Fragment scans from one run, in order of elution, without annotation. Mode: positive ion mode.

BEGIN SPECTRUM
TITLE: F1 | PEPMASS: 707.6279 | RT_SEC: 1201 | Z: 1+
# 质荷比	相对强度
166.0409	9
366.3392	100
367.3422	19
377.3737	16
378.3197	10
384.3661	7
395.4058	9
406.4240	9
425.4218	22
426.4156	5
566.6071	4
648.6992	4
689.7166	15
END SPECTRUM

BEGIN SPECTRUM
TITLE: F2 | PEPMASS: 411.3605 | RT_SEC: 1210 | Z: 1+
# 质荷比	相对强度
147.1896	3
157.1826	8
161.1472	3
163.1928	8
175.1605	5
189.1862	3
205.1815	3
247.2023	4
253.2037	3
257.1924	4
271.2009	4
273.2678	3
275.3241	11
281.2685	4
295.2877	3
299.2714	5
301.2366	3
309.2572	3
383.3598	3
393.3128	87
394.3080	17
411.3655	100
END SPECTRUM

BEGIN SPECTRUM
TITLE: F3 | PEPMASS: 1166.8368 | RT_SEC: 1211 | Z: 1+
# 质荷比	相对强度
592.3589	3
625.3749	8
643.3976	53
657.4731	6
661.4031	100
675.3970	9
1001.7507	3
1148.9294	21
END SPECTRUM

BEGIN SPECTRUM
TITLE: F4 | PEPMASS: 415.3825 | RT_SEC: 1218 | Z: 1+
# 质荷比	相对强度
109.0396	8
110.0852	4
242.1351	6
255.2274	3
256.2492	8
257.1755	3
260.2708	3
274.2384	3
284.1834	6
285.2330	4
298.2281	6
299.3099	3
395.2885	4
396.3654	100
397.3768	70
END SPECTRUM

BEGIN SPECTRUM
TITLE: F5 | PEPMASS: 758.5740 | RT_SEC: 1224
# 质荷比	相对强度
169.9524	4
184.0039	11
188.0397	4
205.9645	100
456.3593	7
530.3771	5
535.4828	7
589.5363	5
603.4756	3
671.5685	4
740.6900	11
END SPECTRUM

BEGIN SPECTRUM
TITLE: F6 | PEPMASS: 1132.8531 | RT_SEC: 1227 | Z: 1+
# 质荷比	相对强度
496.2965	3
558.4338	5
591.3950	7
609.3967	47
627.4086	100
1001.9165	6
1114.8668	25
END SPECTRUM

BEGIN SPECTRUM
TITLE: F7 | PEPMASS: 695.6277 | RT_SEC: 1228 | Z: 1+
# 质荷比	相对强度
338.2844	6
366.3009	100
367.2926	14
384.2578	6
394.3131	13
425.4182	20
426.4133	3
636.6450	4
676.7615	6
677.6429	21
END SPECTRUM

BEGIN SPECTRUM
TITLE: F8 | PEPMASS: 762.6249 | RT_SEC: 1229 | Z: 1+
# 质荷比	相对强度
184.0388	11
184.9918	3
236.1300	4
480.4460	34
481.4485	5
482.4553	37
483.4423	4
498.4359	73
500.4504	100
501.4188	11
607.5892	4
720.7424	7
743.7697	4
744.7304	11
END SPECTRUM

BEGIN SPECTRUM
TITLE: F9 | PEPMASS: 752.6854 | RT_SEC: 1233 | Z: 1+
# 质荷比	相对强度
425.3488	15
495.3840	8
717.6800	28
734.7991	13
735.6920	100
END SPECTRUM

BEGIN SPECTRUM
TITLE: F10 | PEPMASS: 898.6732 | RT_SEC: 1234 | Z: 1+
# 质荷比	相对强度
232.0738	5
336.1606	100
354.1415	46
607.4405	6
880.7382	18
END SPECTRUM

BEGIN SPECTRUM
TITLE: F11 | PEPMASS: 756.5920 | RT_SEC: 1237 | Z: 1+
# 质荷比	相对强度
104.1065	4
184.0728	100
END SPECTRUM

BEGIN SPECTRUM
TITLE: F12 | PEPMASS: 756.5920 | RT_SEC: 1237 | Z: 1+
# 质荷比	相对强度
183.9818	100
398.4077	5
456.4517	6
469.4841	5
485.4177	9
486.4632	4
503.4163	11
504.4700	7
518.4494	16
576.5846	3
601.5213	24
615.5408	10
720.7067	6
737.7750	10
738.6736	65
739.6723	6
END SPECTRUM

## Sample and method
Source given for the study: soil microbial community
MS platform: LTQ Orbitrap Velos Pro
Preparation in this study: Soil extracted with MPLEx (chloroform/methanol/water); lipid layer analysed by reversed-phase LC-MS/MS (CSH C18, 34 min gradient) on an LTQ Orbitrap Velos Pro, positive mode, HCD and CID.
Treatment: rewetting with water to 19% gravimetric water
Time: 10 min after wet-up
Material: arid grassland soil
Method: LC-MS/MS positive mode, reversed-phase lipidomics
Data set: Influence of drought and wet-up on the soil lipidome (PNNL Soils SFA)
